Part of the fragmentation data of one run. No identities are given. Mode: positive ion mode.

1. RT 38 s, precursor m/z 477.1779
m/z                интенсивность (%)
128.002            4
146.014            9
164.019            8
218.074            9
236.080            11
242.100            11
246.065            6
258.070            39
276.076            100
277.076            10
294.085            28
347.114            4
459.168            14
477.176            32

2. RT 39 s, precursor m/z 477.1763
m/z                интенсивность (%)
128.000            5
164.027            4
182.031            5
218.073            11
236.081            9
242.094            6
258.069            38
276.025            6
276.074            100
277.081            6
294.085            34
459.163            9
477.172            24

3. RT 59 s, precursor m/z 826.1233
m/z                интенсивность (%)
188.071            22
203.051            6
205.097            16
622.030            100
623.032            12

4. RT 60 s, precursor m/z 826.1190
m/z                интенсивность (%)
188.069            25
203.051            13
205.098            19
622.030            100
623.032            17

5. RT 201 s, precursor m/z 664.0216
m/z                интенсивность (%)
187.144            21
540.021            5
592.312            10
592.650            4
622.030            100
623.030            10

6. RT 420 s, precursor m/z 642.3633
m/z                интенсивность (%)
104.107            5
122.056            5
140.070            11
170.084            6
184.076            4
188.091            31
206.103            12
220.035            6
294.073            5
339.289            100
340.293            31
341.294            4
540.305            11
558.320            39
559.321            16
588.329            5
606.338            5

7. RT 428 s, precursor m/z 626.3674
m/z                интенсивность (%)
122.059            8
152.073            4
170.080            4
188.090            14
220.035            7
276.061            6
541.008            10
542.010            4
542.322            21
543.331            7
622.028            5
623.032            100
624.033            20

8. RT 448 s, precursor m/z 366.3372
m/z                интенсивность (%)
95.087             6
257.140            6
275.153            26
276.153            4
293.164            10
307.264            100
308.265            18
366.337            20

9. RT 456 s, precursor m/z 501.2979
m/z                интенсивность (%)
195.001            8
228.979            4
308.943            8
341.306            38
342.308            6
361.275            5
364.972            5
443.252            11
461.264            100
462.266            16
477.228            14
478.235            4
495.242            10

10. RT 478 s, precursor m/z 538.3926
m/z                интенсивность (%)
104.107            23
105.114            5
184.073            100
185.075            6
355.321            4
520.373            5
538.387            41

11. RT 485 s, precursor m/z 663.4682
m/z                интенсивность (%)
133.084            2
184.074            5
622.033            12
663.466            100

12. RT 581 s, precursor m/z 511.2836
m/z                интенсивность (%)
85.029             12
142.938            100
144.934            5
160.944            5
508.578            33
509.585            19

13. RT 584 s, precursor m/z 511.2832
m/z                интенсивность (%)
85.027             5
142.939            100
236.235            6
508.584            49
509.582            14

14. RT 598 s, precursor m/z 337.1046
m/z                интенсивность (%)
88.074             18
124.997            29
184.072            100
236.236            23
264.266            56

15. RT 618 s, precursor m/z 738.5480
m/z                интенсивность (%)
109.101            1
184.073            10
203.177            1
311.253            4
312.261            1
361.275            3
595.470            2
597.487            25
598.491            12
599.500            4
601.521            2
738.550            100

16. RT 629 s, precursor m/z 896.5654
m/z                интенсивность (%)
158.081            5
176.092            7
220.036            9
239.239            5
274.067            4
623.504            100
624.508            47
625.513            12
842.532            5
896.565            4

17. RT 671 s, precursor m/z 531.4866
m/z                интенсивность (%)
531.385            5
531.487            100

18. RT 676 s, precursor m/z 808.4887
m/z                интенсивность (%)
164.008            4
184.073            100
185.076            8
373.213            4
487.220            4
805.559            10
808.487            75

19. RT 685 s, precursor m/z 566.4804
m/z                интенсивность (%)
250.252            14
252.268            5
262.253            100
263.256            20
264.267            38
265.271            7
280.262            20
282.278            7
546.525            10
564.551            7

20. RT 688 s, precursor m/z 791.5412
m/z                интенсивность (%)
265.254            5
647.494            7
649.520            100
650.524            45
651.524            11
788.516            7

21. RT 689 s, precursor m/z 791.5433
m/z                интенсивность (%)
164.008            6
265.251            5
339.288            6
354.280            5
385.270            5
646.484            5
647.491            7
649.520            100
650.524            42
651.526            13
788.508            7

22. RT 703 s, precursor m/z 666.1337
m/z                интенсивность (%)
224.234            12
236.237            40
237.241            16
250.252            21
254.249            10
264.271            28
265.280            10
389.244            9
621.416            10
664.562            100

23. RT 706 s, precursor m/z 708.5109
m/z                интенсивность (%)
439.207            8
495.268            51
496.270            18
551.329            83
552.334            33
553.338            6
607.391            100
608.395            41
609.399            10
639.496            19
640.501            6
663.454            97
664.458            47
665.467            8

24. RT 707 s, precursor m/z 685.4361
m/z                интенсивность (%)
685.436            100

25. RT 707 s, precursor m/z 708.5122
m/z                интенсивность (%)
439.202            10
495.267            59
496.271            21
551.329            87
552.333            33
553.337            7
607.392            100
608.396            47
609.399            11
639.497            10
640.500            4
663.454            91
664.457            45
665.458            11

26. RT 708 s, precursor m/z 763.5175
m/z                интенсивность (%)
101.071            100
623.503            50
624.508            17
625.513            4

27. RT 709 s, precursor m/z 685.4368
m/z                интенсивность (%)
685.436            100

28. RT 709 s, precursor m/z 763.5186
m/z                интенсивность (%)
101.071            100
102.074            5
623.504            37
624.508            14

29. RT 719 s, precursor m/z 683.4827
m/z                интенсивность (%)
615.498            100
616.502            41
617.507            12

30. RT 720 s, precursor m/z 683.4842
m/z                интенсивность (%)
380.243            4
607.391            6
615.344            5
615.500            100
616.499            39
617.497            7

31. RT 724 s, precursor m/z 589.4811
m/z                интенсивность (%)
587.547            9
589.483            100

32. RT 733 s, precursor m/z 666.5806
m/z                интенсивность (%)
510.563            2
666.580            100

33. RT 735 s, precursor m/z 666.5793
m/z                интенсивность (%)
510.564            3
666.578            100

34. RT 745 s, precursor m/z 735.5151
m/z                интенсивность (%)
184.073            13
667.529            100
668.530            37
669.533            7

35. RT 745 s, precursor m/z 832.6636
m/z                интенсивность (%)
184.071            20
667.493            2
667.531            5
668.532            2
830.577            3
832.665            100

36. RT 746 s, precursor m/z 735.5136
m/z                интенсивность (%)
184.071            19
667.527            100
668.532            52
669.540            12

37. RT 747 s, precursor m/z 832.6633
m/z                интенсивность (%)
184.073            24
185.076            2
667.527            5
829.689            2
830.575            2
832.665            100

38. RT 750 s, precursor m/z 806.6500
m/z                интенсивность (%)
184.074            16
264.269            3
373.212            2
552.249            3
671.497            5
769.468            3
804.554            3
806.650            100

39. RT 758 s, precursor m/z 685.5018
m/z                интенсивность (%)
90.976             10
617.511            100
618.516            62
619.517            10
683.509            5

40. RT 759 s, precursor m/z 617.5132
m/z                интенсивность (%)
540.004            20
615.589            9
617.515            100

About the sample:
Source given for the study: food metagenome
Mass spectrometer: maXis
Preparation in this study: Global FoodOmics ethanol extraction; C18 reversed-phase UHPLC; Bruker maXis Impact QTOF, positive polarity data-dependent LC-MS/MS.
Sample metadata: setting: food; extract: ethanol; material: pinky mice (head); food type: Mouse; method: C18 RP-UHPLC, positive mode, Bruker maXis Impact
Title: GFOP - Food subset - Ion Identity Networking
